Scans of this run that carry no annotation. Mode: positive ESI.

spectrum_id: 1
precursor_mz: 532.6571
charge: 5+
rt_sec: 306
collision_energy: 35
peak_mz: [217.082,245.077,532.657,586.793,587.043,587.294,604.552,604.803,605.053,605.304]
relInt: [43.5,35.7,32.8,33.3,37.7,33.5,56.0,100.0,79.2,29.9]

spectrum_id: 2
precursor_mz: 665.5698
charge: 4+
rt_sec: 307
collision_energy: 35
peak_mz: [110.071,149.616,217.081,245.076,665.569,782.055,782.389,805.732,806.067,806.402]
relInt: [8.8,8.6,19.5,16.7,100.0,8.0,10.9,10.2,13.6,11.9]

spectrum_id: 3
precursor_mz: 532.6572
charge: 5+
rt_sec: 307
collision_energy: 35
peak_mz: [217.081,245.076,532.656,586.792,587.043,587.293,604.551,604.802,605.052,605.303]
relInt: [48.4,36.8,33.1,23.4,45.3,24.9,69.8,100.0,48.9,32.2]

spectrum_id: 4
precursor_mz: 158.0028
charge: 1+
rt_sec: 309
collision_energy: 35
peak_mz: [60.986,63.002,70.065,78.997,80.945,97.007,106.992,111.968,116.966,125.002]
relInt: [24.7,4.0,2.4,100.0,8.6,83.7,50.3,2.7,5.8,22.9]

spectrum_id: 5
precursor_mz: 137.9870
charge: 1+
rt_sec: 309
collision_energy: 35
peak_mz: [55.934,67.054,78.949,79.054,81.070,95.085,96.960,114.970,137.986]
relInt: [6.7,2.1,100.0,2.1,2.2,2.5,21.1,56.5,9.4]

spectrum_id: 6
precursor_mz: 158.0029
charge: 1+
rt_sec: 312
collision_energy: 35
peak_mz: [55.934,60.986,63.002,67.054,78.997,80.945,97.007,106.992,116.966,125.002]
relInt: [2.6,21.7,4.3,2.3,100.0,7.8,86.6,54.9,4.3,21.4]

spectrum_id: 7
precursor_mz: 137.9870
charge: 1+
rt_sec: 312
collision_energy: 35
peak_mz: [55.934,78.949,81.070,95.085,96.960,114.971,124.966,137.987]
relInt: [7.9,100.0,4.1,3.0,20.1,64.4,2.2,12.7]

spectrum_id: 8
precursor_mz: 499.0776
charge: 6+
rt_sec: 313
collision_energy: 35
peak_mz: [110.071,496.075,496.243,496.410,572.788,575.249,586.792,587.043,587.293,587.544]
relInt: [23.0,21.3,26.0,33.5,22.9,46.4,100.0,97.4,70.4,28.3]

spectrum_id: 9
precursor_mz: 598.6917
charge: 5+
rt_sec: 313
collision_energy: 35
peak_mz: [110.071,129.102,595.488,595.689,598.691,629.001,662.384,691.021,782.053,782.388]
relInt: [10.9,10.6,5.6,4.6,100.0,5.1,4.6,7.5,6.0,4.9]

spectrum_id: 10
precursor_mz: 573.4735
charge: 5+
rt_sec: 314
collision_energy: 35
peak_mz: [175.089,178.286,217.081,573.472,665.569,665.819,666.070,666.322,683.578,782.053]
relInt: [18.6,19.0,14.0,100.0,20.7,23.4,20.4,13.3,17.6,18.7]

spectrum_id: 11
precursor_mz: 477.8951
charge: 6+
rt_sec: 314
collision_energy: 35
peak_mz: [110.071,149.615,447.154,474.726,474.893,475.060,475.227,572.537,586.792,587.043]
relInt: [50.7,48.6,39.8,85.2,89.6,100.0,48.6,44.1,69.2,75.9]

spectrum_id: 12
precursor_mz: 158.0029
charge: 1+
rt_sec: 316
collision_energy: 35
peak_mz: [60.986,63.002,75.935,78.997,80.945,97.007,106.992,116.966,125.002]
relInt: [21.8,3.8,3.2,100.0,5.1,83.3,47.6,4.5,20.3]

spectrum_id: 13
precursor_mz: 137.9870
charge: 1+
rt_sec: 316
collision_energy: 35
peak_mz: [55.934,65.038,78.949,81.070,95.085,96.960,110.059,114.970,137.986]
relInt: [9.1,2.3,100.0,3.5,3.0,22.1,2.1,59.2,11.9]

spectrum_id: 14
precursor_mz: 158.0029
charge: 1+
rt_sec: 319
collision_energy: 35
peak_mz: [60.986,75.935,78.997,80.945,95.085,97.007,106.992,112.112,116.966,125.002]
relInt: [14.4,2.3,58.7,4.2,3.8,100.0,28.8,3.3,3.9,23.8]

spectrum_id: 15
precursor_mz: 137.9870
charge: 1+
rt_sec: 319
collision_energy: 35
peak_mz: [55.934,65.038,78.949,81.070,92.057,95.085,96.960,114.970,137.986]
relInt: [8.4,2.3,100.0,4.6,2.3,2.8,19.7,59.9,11.2]

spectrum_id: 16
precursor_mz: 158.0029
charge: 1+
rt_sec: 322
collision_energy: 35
peak_mz: [60.986,75.935,78.997,80.945,97.007,106.992,116.966,125.002]
relInt: [9.9,2.1,41.7,3.3,100.0,23.9,4.7,25.0]

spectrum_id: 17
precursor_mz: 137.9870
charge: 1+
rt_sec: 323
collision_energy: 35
peak_mz: [55.934,61.947,78.949,81.070,95.085,96.960,110.060,114.970,137.986]
relInt: [11.5,2.8,100.0,3.1,2.9,20.3,2.2,55.8,13.6]

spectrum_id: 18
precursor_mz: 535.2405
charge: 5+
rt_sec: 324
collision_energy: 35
peak_mz: [110.071,129.102,223.107,531.838,535.240,592.938,593.272,593.606,616.617,616.951]
relInt: [32.7,28.9,39.7,31.6,50.9,93.1,100.0,44.2,36.0,30.9]

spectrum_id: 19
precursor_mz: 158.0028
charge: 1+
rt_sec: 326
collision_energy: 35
peak_mz: [60.986,75.935,78.997,80.945,97.007,106.992,116.966,125.002]
relInt: [9.5,2.0,45.3,2.6,100.0,25.6,4.3,24.3]

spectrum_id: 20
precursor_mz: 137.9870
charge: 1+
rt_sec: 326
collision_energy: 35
peak_mz: [55.934,78.949,81.070,92.049,94.065,95.085,96.960,114.970,137.986]
relInt: [11.9,100.0,4.5,2.6,2.0,2.0,22.9,63.3,13.3]

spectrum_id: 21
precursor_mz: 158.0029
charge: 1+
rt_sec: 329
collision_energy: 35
peak_mz: [60.986,70.065,75.935,78.997,80.945,97.007,106.992,116.966,125.002]
relInt: [8.9,7.1,3.0,46.6,2.8,100.0,24.7,3.4,27.6]

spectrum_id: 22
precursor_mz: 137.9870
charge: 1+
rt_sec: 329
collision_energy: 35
peak_mz: [55.934,56.965,67.054,78.949,81.070,95.085,96.960,114.971,137.986]
relInt: [11.1,2.0,2.9,100.0,5.5,2.6,21.4,62.4,14.3]

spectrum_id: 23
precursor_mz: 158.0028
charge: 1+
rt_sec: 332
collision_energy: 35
peak_mz: [60.986,70.065,75.935,78.997,80.945,97.007,106.992,112.075,116.966,125.002]
relInt: [8.8,22.2,2.7,40.0,2.9,100.0,22.5,2.5,3.4,27.2]

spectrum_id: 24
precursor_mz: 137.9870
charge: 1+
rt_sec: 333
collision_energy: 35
peak_mz: [55.934,78.949,81.070,96.960,114.970,124.966,137.986]
relInt: [14.3,100.0,4.0,21.4,61.7,2.0,10.0]

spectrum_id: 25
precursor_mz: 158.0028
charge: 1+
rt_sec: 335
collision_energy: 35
peak_mz: [60.986,70.065,75.935,78.997,80.945,97.007,106.992,116.966,120.023,125.002]
relInt: [9.3,10.2,2.5,44.1,2.3,100.0,23.2,3.5,2.9,24.8]

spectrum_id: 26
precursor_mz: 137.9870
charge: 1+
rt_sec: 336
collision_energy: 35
peak_mz: [42.034,55.934,78.949,81.070,87.945,96.960,114.970,137.986]
relInt: [2.1,14.7,100.0,5.5,2.1,18.8,63.5,14.1]

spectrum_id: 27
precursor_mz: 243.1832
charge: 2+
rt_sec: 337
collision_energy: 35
peak_mz: [81.070,84.080,85.065,102.091,123.116,126.012,145.049,193.138,202.107,243.183]
relInt: [24.3,14.0,18.5,100.0,33.4,20.9,17.1,90.8,46.9,74.1]

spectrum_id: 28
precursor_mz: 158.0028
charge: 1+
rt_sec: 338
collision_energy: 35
peak_mz: [60.986,70.065,75.935,78.997,80.945,97.007,106.992,116.966,120.023,125.002]
relInt: [8.7,2.4,2.2,42.6,2.4,100.0,24.0,3.5,2.9,26.7]

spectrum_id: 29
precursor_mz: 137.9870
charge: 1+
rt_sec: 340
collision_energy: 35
peak_mz: [55.934,61.947,65.038,78.949,81.070,95.085,96.960,110.060,114.970,137.986]
relInt: [19.6,3.1,2.8,95.3,3.7,3.5,18.0,2.4,100.0,17.2]

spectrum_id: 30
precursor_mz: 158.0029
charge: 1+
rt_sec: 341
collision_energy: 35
peak_mz: [56.965,60.986,63.002,75.935,78.997,80.945,97.007,106.992,116.966,125.002]
relInt: [2.4,23.0,4.2,4.4,100.0,4.2,80.6,49.0,3.1,21.5]

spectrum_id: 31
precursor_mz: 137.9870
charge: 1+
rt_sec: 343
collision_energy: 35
peak_mz: [55.934,65.038,78.949,81.070,95.085,96.960,110.060,114.971,137.986]
relInt: [22.7,2.6,78.4,4.3,3.2,11.7,2.2,100.0,15.2]

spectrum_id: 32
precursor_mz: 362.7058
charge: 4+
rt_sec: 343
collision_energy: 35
peak_mz: [129.102,240.134,272.178,358.202,362.705,439.234,439.735,443.584,443.918,449.587]
relInt: [100.0,16.1,18.6,14.2,26.0,58.0,15.6,28.4,16.9,17.9]

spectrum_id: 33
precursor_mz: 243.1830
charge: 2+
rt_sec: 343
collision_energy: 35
peak_mz: [62.060,81.070,84.081,95.085,102.091,103.094,123.117,128.107,243.183,302.196]
relInt: [8.6,13.3,6.5,2.9,100.0,3.8,29.8,4.6,55.1,18.5]

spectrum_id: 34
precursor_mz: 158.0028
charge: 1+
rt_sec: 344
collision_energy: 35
peak_mz: [60.986,75.935,78.997,80.945,97.007,106.992,116.966,120.023,125.002,130.065]
relInt: [9.0,2.7,40.3,2.2,100.0,24.5,2.3,3.8,25.4,2.2]

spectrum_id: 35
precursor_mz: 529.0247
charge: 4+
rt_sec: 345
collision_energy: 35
peak_mz: [106.049,129.102,453.281,524.521,524.772,525.022,670.015,670.350,670.684,671.018]
relInt: [78.0,73.7,20.9,33.3,65.0,42.3,67.5,100.0,79.5,24.0]

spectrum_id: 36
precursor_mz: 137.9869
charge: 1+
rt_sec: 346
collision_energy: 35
peak_mz: [55.934,61.947,65.038,78.949,81.070,95.085,96.960,110.059,114.970,137.986]
relInt: [27.5,2.5,4.0,100.0,5.8,4.7,27.7,3.7,79.6,15.0]

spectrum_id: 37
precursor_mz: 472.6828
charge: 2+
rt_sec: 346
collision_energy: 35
peak_mz: [84.044,102.055,130.050,159.091,187.071,230.077,240.135,382.173,497.200,740.287]
relInt: [88.7,100.0,15.6,20.2,48.1,11.7,28.4,14.2,15.2,16.7]

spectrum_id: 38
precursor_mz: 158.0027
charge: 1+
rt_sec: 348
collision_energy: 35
peak_mz: [60.986,75.935,78.997,80.945,97.007,106.992,120.023,125.002,130.065]
relInt: [19.3,4.6,82.6,4.8,100.0,34.3,2.8,24.4,6.9]

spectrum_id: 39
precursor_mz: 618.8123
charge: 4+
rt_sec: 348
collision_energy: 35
peak_mz: [129.102,341.163,392.221,392.720,601.293,789.731,790.064,830.903,831.404,831.905]
relInt: [25.7,24.3,49.9,24.5,27.2,26.6,45.4,95.4,100.0,43.7]

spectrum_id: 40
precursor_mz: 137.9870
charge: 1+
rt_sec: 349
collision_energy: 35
peak_mz: [55.934,65.038,67.054,78.949,81.070,95.085,96.960,110.060,114.971,137.986]
relInt: [26.6,2.5,3.3,100.0,3.2,5.0,23.5,2.7,84.8,14.4]

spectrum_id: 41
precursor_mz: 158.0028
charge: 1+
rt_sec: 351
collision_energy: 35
peak_mz: [60.986,75.935,78.997,80.945,97.007,106.992,116.966,120.023,125.002]
relInt: [7.3,2.7,42.2,2.0,100.0,24.7,2.2,2.9,24.2]

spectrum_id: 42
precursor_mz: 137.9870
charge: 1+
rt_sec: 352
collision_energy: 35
peak_mz: [55.934,61.947,65.038,78.949,81.069,95.085,96.960,110.060,114.970,137.986]
relInt: [25.5,2.7,2.5,69.6,7.4,4.3,16.1,3.0,100.0,15.1]

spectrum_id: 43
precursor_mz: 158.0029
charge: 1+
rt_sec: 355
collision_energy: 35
peak_mz: [56.965,60.986,63.002,70.065,75.935,78.997,80.945,97.007,106.992,125.002]
relInt: [2.3,23.5,3.0,2.1,4.3,100.0,3.5,79.4,52.9,22.0]

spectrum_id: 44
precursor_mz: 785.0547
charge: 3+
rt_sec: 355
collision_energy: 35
peak_mz: [129.102,240.134,465.208,483.219,693.355,750.040,750.374,785.055,830.905,831.405]
relInt: [11.7,2.2,2.3,4.9,3.9,3.3,2.2,100.0,3.0,2.3]

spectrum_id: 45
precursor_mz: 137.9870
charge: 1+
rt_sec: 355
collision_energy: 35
peak_mz: [55.934,67.054,78.949,81.070,95.085,96.960,110.060,114.971,121.088,137.987]
relInt: [26.7,3.4,100.0,7.1,3.5,24.3,2.3,72.1,2.2,12.7]

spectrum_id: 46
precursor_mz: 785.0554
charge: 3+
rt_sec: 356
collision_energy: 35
peak_mz: [129.102,183.148,240.134,369.176,483.219,693.355,750.372,779.717,786.726,831.406]
relInt: [100.0,17.3,18.5,19.6,27.4,22.8,30.4,18.5,29.2,18.4]

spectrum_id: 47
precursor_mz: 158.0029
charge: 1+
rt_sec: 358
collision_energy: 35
peak_mz: [41.038,60.986,63.002,69.070,78.997,95.085,97.007,106.992,112.112,125.002]
relInt: [4.2,21.0,4.5,4.8,100.0,4.2,90.5,52.7,8.5,22.1]

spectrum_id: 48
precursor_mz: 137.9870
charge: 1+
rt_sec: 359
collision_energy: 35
peak_mz: [55.934,65.038,67.054,78.949,81.070,95.085,96.960,110.060,114.971,137.987]
relInt: [27.8,3.6,2.4,100.0,7.6,4.2,26.6,4.6,67.1,12.6]

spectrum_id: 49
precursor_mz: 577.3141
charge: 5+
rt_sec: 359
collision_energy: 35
peak_mz: [136.075,182.081,534.800,535.050,680.380,680.713,681.048,681.381,815.127,815.460]
relInt: [30.4,33.6,27.6,22.6,86.4,100.0,59.9,23.1,23.9,19.5]

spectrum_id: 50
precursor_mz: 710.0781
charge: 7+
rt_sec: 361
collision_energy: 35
peak_mz: [106.050,129.102,661.346,710.077,810.414,810.582,810.748,810.916,830.904,831.405]
relInt: [7.0,14.2,6.8,100.0,6.7,9.1,12.8,6.6,7.8,6.5]

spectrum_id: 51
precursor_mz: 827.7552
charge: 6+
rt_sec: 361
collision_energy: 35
peak_mz: [129.102,213.087,226.119,240.134,773.898,825.090,825.255,827.759,830.905,831.407]
relInt: [47.8,7.5,11.8,7.3,8.7,8.7,8.7,100.0,13.9,10.3]

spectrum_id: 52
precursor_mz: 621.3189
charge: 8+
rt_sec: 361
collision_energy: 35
peak_mz: [129.102,618.941,619.067,619.192,619.317,694.785,694.928,695.071,695.214,695.358]
relInt: [33.7,48.3,39.3,52.0,46.8,74.5,78.4,100.0,73.9,33.3]

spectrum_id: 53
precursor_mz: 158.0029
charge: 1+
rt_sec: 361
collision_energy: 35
peak_mz: [60.986,75.935,78.997,80.945,97.007,106.992,116.966,120.023,125.002]
relInt: [10.1,2.6,43.4,2.2,100.0,16.6,2.0,5.3,26.2]

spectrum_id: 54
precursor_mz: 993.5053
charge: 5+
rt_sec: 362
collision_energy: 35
peak_mz: [110.411,129.102,213.086,226.118,240.134,244.129,990.299,993.506,1148.589,1148.843]
relInt: [2.5,20.0,3.6,6.0,2.7,3.5,3.0,100.0,3.7,3.1]

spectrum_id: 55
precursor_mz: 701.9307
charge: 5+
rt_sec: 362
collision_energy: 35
peak_mz: [110.071,189.086,217.081,698.528,698.729,701.929,823.392,823.642,823.893,1030.530]
relInt: [46.4,44.5,35.0,36.8,46.6,100.0,58.8,55.0,40.3,57.5]

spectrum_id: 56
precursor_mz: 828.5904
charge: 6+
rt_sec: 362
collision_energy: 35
peak_mz: [129.102,178.283,178.293,226.118,240.134,774.148,825.589,828.591,830.904,831.408]
relInt: [39.1,7.0,6.9,9.8,5.9,5.5,7.2,100.0,8.2,8.9]

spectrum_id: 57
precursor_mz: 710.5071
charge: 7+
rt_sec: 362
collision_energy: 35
peak_mz: [106.049,129.102,661.547,707.361,707.505,710.507,810.582,810.749,810.916,831.406]
relInt: [29.3,56.7,23.8,25.7,30.7,100.0,24.7,48.9,35.4,26.1]

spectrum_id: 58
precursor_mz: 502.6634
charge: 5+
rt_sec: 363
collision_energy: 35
peak_mz: [129.102,502.662,574.992,575.327,585.251,595.816,596.067,596.317,596.568,598.671]
relInt: [82.0,100.0,29.4,32.8,35.0,51.3,62.6,31.4,24.1,26.7]

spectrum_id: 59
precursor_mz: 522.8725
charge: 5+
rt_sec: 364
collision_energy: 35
peak_mz: [129.102,149.608,149.619,522.872,585.250,608.674,621.078,621.328,621.577,632.354]
relInt: [100.0,41.5,39.2,97.1,47.0,37.7,53.5,94.7,54.5,24.2]

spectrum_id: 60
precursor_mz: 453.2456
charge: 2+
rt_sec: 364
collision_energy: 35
peak_mz: [86.096,120.080,175.119,233.165,261.159,445.251,453.245,574.293,645.331,646.333]
relInt: [33.5,100.0,11.1,63.3,38.0,26.8,23.4,12.5,45.0,13.0]

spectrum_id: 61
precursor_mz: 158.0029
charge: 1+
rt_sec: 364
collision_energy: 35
peak_mz: [60.986,63.002,70.065,75.935,78.997,80.945,93.946,97.007,106.992,125.002]
relInt: [21.2,3.8,2.3,4.9,100.0,2.7,2.4,86.2,48.9,19.6]

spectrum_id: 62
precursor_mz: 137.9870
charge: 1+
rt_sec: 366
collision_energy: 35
peak_mz: [55.934,61.947,78.949,81.070,92.057,95.085,96.960,110.060,114.971,137.986]
relInt: [31.6,2.8,71.2,6.9,2.5,4.9,12.8,3.8,100.0,19.7]

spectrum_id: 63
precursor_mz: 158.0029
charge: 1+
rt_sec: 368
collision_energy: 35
peak_mz: [56.965,60.986,63.002,75.935,78.997,80.945,97.007,106.992,125.002]
relInt: [2.2,21.9,4.7,3.8,100.0,2.7,92.1,46.9,21.1]

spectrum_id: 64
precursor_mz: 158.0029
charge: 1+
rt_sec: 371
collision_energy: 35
peak_mz: [56.965,60.986,63.002,75.935,78.997,80.945,95.085,97.007,106.992,125.002]
relInt: [2.5,23.7,4.2,4.1,100.0,4.1,3.9,91.4,50.5,22.6]

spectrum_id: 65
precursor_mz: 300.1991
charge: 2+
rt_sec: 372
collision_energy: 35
peak_mz: [81.070,102.091,123.116,159.065,193.138,193.640,202.107,216.123,300.199,302.196]
relInt: [23.8,100.0,53.2,15.5,99.9,14.9,37.5,30.9,82.9,14.7]

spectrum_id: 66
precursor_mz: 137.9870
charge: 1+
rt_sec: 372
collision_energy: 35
peak_mz: [55.934,65.038,67.054,78.949,81.070,95.085,96.960,110.060,114.971,137.986]
relInt: [56.5,4.7,3.2,100.0,8.9,4.6,32.4,4.6,85.1,16.0]

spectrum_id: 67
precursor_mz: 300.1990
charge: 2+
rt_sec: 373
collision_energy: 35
peak_mz: [81.070,84.081,102.091,123.117,145.049,193.138,193.640,202.107,216.123,300.199]
relInt: [22.7,13.8,95.1,41.7,16.5,100.0,30.8,46.4,16.6,37.5]

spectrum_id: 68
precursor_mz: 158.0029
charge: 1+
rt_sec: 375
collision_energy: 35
peak_mz: [60.986,75.935,78.997,95.085,97.007,106.992,116.966,120.023,125.002]
relInt: [8.4,2.8,43.7,2.1,100.0,21.2,2.1,4.7,25.8]

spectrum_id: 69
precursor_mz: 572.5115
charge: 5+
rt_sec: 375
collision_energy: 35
peak_mz: [173.128,201.123,509.267,509.601,607.664,607.998,763.396,763.897,764.398,812.930]
relInt: [34.8,25.0,30.5,34.4,34.4,39.8,100.0,95.5,45.7,24.8]

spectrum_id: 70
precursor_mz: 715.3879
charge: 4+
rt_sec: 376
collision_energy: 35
peak_mz: [173.128,607.663,607.997,763.395,763.897,910.990,911.491,911.991,939.500,940.002]
relInt: [46.8,43.9,44.4,100.0,91.0,83.5,87.4,50.1,48.4,51.3]

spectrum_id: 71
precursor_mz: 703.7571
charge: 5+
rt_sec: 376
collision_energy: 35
peak_mz: [204.086,274.092,292.103,763.397,763.897,910.991,911.493,953.513,953.847,954.181]
relInt: [47.8,100.0,28.3,46.6,38.2,28.5,34.3,29.4,56.6,51.3]

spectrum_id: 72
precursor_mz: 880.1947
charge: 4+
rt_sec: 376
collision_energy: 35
peak_mz: [274.092,953.847,954.181,1021.540,1021.874,1022.207,1075.561,1075.892,1076.226,1216.645]
relInt: [87.6,66.0,41.1,100.0,55.7,74.9,36.8,38.6,31.9,36.4]

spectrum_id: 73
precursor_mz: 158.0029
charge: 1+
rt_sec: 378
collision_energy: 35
peak_mz: [60.986,75.935,78.997,80.945,95.085,97.007,106.992,120.023,125.002]
relInt: [7.5,2.7,41.1,2.1,3.4,100.0,23.6,4.6,27.1]

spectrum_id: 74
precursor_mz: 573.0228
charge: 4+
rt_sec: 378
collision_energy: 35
peak_mz: [120.080,173.092,322.156,422.196,457.714,458.215,531.248,662.295,764.398,794.403]
relInt: [100.0,89.6,34.1,38.7,45.0,36.6,38.8,39.7,31.8,33.3]

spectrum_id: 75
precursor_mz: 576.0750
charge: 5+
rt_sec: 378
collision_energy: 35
peak_mz: [120.080,129.102,221.128,249.123,576.073,657.811,658.061,658.312,658.562,658.813]
relInt: [38.0,35.3,97.9,19.9,100.0,64.9,65.2,64.8,44.1,18.3]

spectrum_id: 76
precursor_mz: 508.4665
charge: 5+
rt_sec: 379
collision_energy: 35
peak_mz: [129.102,136.076,232.141,347.167,460.251,633.334,633.668,639.337,639.671,688.022]
relInt: [26.2,100.0,50.4,89.7,41.0,25.6,27.4,31.8,37.5,24.3]

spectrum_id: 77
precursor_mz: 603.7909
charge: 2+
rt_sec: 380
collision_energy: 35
peak_mz: [120.080,284.087,431.156,445.251,544.239,574.293,603.791,645.330,646.333,758.414]
relInt: [63.8,21.9,15.3,44.3,15.1,42.0,61.7,100.0,24.6,31.0]

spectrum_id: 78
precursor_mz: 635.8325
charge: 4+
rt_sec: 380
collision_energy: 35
peak_mz: [129.102,136.075,149.605,149.616,232.140,630.828,631.079,631.329,631.580,635.832]
relInt: [26.5,18.1,19.1,24.7,35.7,25.5,50.2,21.0,25.1,100.0]

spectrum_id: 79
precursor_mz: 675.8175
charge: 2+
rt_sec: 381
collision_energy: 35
peak_mz: [120.080,145.060,175.118,445.250,446.151,574.292,645.330,675.817,758.413,905.482]
relInt: [11.4,8.6,10.6,16.3,10.3,12.8,43.0,100.0,22.3,9.7]

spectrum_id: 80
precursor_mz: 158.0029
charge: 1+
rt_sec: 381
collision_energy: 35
peak_mz: [60.986,67.054,75.935,78.997,95.085,97.007,106.992,116.966,120.023,125.002]
relInt: [9.6,2.6,2.6,44.8,5.6,100.0,24.2,2.3,5.6,29.9]

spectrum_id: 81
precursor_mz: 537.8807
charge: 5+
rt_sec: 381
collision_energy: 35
peak_mz: [136.075,232.140,347.167,460.251,688.359,688.694,689.028,742.713,743.048,743.382]
relInt: [100.0,53.2,96.0,54.1,52.0,57.2,36.1,25.9,31.9,29.4]

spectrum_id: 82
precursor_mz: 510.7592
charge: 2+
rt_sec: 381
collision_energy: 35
peak_mz: [86.096,120.080,149.619,235.108,263.102,376.186,445.252,574.295,645.331,758.416]
relInt: [41.3,22.9,17.4,100.0,61.2,25.5,39.3,47.6,55.7,18.0]

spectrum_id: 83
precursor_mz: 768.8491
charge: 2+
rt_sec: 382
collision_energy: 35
peak_mz: [187.071,445.251,574.293,645.330,758.414,759.843,760.347,768.849,905.482,1077.531]
relInt: [10.1,14.1,10.7,20.3,14.7,7.1,6.2,100.0,13.4,13.2]

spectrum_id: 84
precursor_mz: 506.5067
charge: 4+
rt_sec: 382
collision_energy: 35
peak_mz: [129.102,226.118,506.506,554.323,585.251,618.844,619.346,632.325,654.363,716.291]
relInt: [59.4,12.3,100.0,15.3,28.5,19.7,13.5,12.2,12.1,13.8]

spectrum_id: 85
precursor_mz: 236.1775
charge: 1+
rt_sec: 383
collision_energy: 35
peak_mz: [58.065,86.096,87.099]
relInt: [5.4,100.0,55.4]

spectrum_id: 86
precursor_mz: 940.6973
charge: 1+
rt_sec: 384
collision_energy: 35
peak_mz: [151.027,225.236,342.411,429.688,633.985,826.076]
relInt: [84.9,100.0,91.6,90.4,99.9,94.6]

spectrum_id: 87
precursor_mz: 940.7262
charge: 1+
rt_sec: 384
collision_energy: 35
peak_mz: [114.071,184.094,195.934,212.181,282.214,383.653,727.077,821.142]
relInt: [82.2,86.7,86.7,93.5,79.0,100.0,89.2,85.2]

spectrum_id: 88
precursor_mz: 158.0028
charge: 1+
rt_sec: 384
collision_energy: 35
peak_mz: [60.986,63.002,75.935,78.997,80.945,95.085,97.007,102.013,106.992,125.002]
relInt: [20.9,3.7,4.8,100.0,3.2,3.1,83.8,2.0,48.8,20.6]

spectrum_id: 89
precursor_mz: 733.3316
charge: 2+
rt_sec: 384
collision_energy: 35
peak_mz: [185.056,187.071,242.077,445.251,574.293,645.330,733.330,758.414,905.482,1077.529]
relInt: [19.5,17.5,20.0,33.8,27.1,62.5,100.0,37.4,25.4,25.6]

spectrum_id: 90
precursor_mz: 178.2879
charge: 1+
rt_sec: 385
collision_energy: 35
peak_mz: [43.018,45.033,55.934,56.965,63.942,73.028,80.945,84.960,91.054,107.073]
relInt: [61.9,65.7,100.0,54.5,85.3,82.8,53.1,69.3,95.3,61.0]

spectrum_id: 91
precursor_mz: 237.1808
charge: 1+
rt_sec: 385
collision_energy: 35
peak_mz: [53.053,85.119,86.096,87.099,88.103,104.909,106.078,162.951]
relInt: [4.9,5.4,100.0,95.9,17.6,6.0,6.2,6.0]

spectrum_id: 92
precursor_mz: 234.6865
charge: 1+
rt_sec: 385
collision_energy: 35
peak_mz: [58.065,86.096]
relInt: [3.7,100.0]

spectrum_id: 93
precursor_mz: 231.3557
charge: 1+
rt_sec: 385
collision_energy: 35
peak_mz: [55.934,56.073,74.971,79.992,96.961,116.966,216.001,225.205]
relInt: [95.0,88.1,87.5,68.3,100.0,90.7,89.4,90.2]

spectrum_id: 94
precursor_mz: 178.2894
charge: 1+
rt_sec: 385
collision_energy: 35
peak_mz: [45.033,55.934,68.943,72.937,73.028,84.959,91.054,111.015,111.916,114.971]
relInt: [48.3,100.0,52.7,36.6,88.3,51.0,65.6,39.4,38.5,50.0]

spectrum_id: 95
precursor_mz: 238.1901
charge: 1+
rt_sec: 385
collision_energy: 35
peak_mz: [52.917,52.943,86.096,87.100,88.103,97.977,101.858,180.162,181.939]
relInt: [38.5,37.0,100.0,92.0,56.3,41.6,46.1,37.7,49.8]

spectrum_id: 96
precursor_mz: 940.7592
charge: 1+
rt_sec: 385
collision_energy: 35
peak_mz: [90.994,100.995,194.152,260.866,266.094,539.000,776.424]
relInt: [81.1,84.6,79.7,96.6,81.9,100.0,92.6]

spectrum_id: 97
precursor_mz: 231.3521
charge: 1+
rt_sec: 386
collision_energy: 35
peak_mz: [55.934,66.927,75.026,80.945,91.054,114.971,133.038,143.159,171.048,178.948]
relInt: [100.0,44.3,47.1,56.1,73.6,60.5,48.9,51.6,59.6,62.0]

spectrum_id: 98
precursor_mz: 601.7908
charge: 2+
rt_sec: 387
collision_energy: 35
peak_mz: [120.080,129.102,149.603,149.613,149.623,221.128,601.789,719.008,719.343,719.677]
relInt: [55.7,39.5,36.5,55.3,36.9,100.0,36.7,65.9,68.9,67.2]

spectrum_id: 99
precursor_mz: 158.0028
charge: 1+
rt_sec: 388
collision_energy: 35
peak_mz: [60.986,63.002,75.935,78.997,80.945,95.085,97.007,106.992,116.966,125.002]
relInt: [22.8,3.7,5.6,100.0,3.5,3.6,90.1,47.6,2.2,21.4]

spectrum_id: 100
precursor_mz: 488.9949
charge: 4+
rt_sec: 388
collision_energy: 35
peak_mz: [136.076,232.140,347.167,348.170,460.251,656.822,657.323,665.827,666.328,747.860]
relInt: [98.0,68.7,100.0,16.9,58.3,31.7,19.2,32.0,28.0,24.9]

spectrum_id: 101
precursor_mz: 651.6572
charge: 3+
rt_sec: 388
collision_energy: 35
peak_mz: [129.102,149.603,149.614,149.623,232.140,645.653,645.987,646.321,651.656,710.345]
relInt: [11.7,13.7,20.5,14.8,30.3,30.8,30.7,19.6,100.0,11.3]

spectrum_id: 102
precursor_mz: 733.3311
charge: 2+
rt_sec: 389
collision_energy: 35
peak_mz: [149.603,149.613,149.623,445.252,574.294,645.331,733.330,758.414,905.483,1077.533]
relInt: [13.9,22.0,15.5,14.6,14.1,36.0,100.0,19.2,16.6,16.7]

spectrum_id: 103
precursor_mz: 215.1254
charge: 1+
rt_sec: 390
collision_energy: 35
peak_mz: [43.018,75.026,81.070,90.969,91.054,93.036,95.085,215.125]
relInt: [16.2,8.6,12.3,7.3,8.2,7.5,11.8,100.0]

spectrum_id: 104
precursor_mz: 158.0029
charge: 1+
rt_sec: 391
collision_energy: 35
peak_mz: [56.965,60.986,63.002,75.935,78.997,93.946,95.085,97.007,106.992,125.002]
relInt: [2.1,22.2,2.8,6.3,100.0,2.3,3.0,88.8,53.6,22.8]

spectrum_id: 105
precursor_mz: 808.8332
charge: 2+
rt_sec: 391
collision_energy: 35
peak_mz: [178.290,256.092,445.251,574.293,645.330,758.414,759.844,808.832,905.482,1077.530]
relInt: [10.2,6.6,11.8,10.9,18.4,10.7,16.8,100.0,9.4,14.3]

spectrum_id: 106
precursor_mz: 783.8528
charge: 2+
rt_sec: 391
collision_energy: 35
peak_mz: [120.080,129.102,213.086,226.118,240.134,244.129,344.126,544.206,717.333,783.852]
relInt: [3.7,22.1,4.2,4.6,4.4,2.3,2.3,3.4,1.9,100.0]

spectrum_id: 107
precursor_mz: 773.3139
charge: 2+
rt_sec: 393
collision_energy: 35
peak_mz: [242.077,445.251,574.293,645.330,724.325,724.827,758.414,773.313,905.482,1077.529]
relInt: [19.8,32.5,23.1,50.5,100.0,45.7,28.6,88.7,25.0,22.6]

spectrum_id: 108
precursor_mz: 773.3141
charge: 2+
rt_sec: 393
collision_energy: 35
peak_mz: [445.251,574.293,645.330,646.333,724.826,725.328,758.414,759.417,906.484,1078.532]
relInt: [25.4,16.7,35.7,27.1,100.0,49.5,17.2,20.0,17.7,17.4]

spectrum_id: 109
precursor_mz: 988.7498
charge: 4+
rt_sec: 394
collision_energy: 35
peak_mz: [178.288,881.741,882.075,882.409,882.744,897.514,919.770,988.748,1194.680,1195.682]
relInt: [4.2,10.8,16.1,12.2,5.8,3.6,3.8,100.0,8.2,5.9]

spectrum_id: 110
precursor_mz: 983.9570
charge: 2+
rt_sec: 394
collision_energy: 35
peak_mz: [136.075,212.102,237.123,265.117,343.142,867.887,868.386,918.910,975.451,983.956]
relInt: [12.7,18.5,53.5,17.5,11.5,11.4,16.1,19.7,16.1,100.0]

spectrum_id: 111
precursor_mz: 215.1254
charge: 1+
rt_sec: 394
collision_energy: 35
peak_mz: [43.018,67.054,75.026,81.070,91.054,95.086,111.090,194.882,202.886,215.125]
relInt: [14.8,23.9,12.3,18.4,9.7,18.2,9.1,10.4,9.5,100.0]

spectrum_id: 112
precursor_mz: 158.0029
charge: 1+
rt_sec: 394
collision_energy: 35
peak_mz: [56.965,60.986,63.002,70.065,75.935,78.997,93.946,97.007,106.992,125.002]
relInt: [2.4,22.4,4.3,2.1,6.5,100.0,2.1,83.4,44.6,24.9]

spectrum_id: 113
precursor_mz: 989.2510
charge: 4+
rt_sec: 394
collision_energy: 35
peak_mz: [881.741,882.077,882.412,882.744,883.078,920.103,920.440,989.251,1194.682,1195.685]
relInt: [5.7,16.0,22.7,12.3,5.3,4.6,5.3,100.0,10.1,8.6]

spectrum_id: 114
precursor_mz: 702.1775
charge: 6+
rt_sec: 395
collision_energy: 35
peak_mz: [120.081,221.129,232.141,249.123,702.179,792.989,793.190,793.390,793.590,908.705]
relInt: [28.2,100.0,42.5,20.8,50.8,41.7,62.0,55.5,45.5,20.4]

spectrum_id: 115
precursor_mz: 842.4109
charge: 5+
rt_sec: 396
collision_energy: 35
peak_mz: [120.081,221.129,232.141,249.123,842.412,990.734,990.985,991.235,991.486,991.736]
relInt: [27.5,100.0,42.8,21.8,88.6,29.0,64.0,81.9,80.3,33.8]

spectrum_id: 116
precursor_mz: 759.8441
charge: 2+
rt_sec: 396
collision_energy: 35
peak_mz: [149.614,187.071,238.082,295.104,442.156,445.251,574.294,645.330,905.483,1077.531]
relInt: [40.9,38.6,50.8,51.3,37.1,70.9,44.2,100.0,41.3,45.4]

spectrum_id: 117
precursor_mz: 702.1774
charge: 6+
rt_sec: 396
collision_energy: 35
peak_mz: [120.080,129.102,221.128,232.140,792.986,793.188,793.388,793.588,793.788,908.705]
relInt: [33.0,23.7,100.0,46.2,56.6,81.7,32.6,24.0,26.6,28.8]

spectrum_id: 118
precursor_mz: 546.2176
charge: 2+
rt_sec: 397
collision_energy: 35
peak_mz: [84.044,102.055,120.080,166.086,177.102,178.286,223.107,240.134,497.198,740.285]
relInt: [12.7,10.8,100.0,80.4,17.1,15.1,53.5,12.9,11.1,12.5]

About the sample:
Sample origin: Homo sapiens
Mass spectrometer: Thermo Orbitrap Fusion Lumos Tribrid
Study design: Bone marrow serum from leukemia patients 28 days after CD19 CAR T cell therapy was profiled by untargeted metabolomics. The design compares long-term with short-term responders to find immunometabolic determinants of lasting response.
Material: bone marrow serum
Method: reversed-phase positive
Clinical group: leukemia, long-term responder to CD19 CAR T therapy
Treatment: CD19 CAR T cell therapy
Time: day 28 after CAR T infusion
Study: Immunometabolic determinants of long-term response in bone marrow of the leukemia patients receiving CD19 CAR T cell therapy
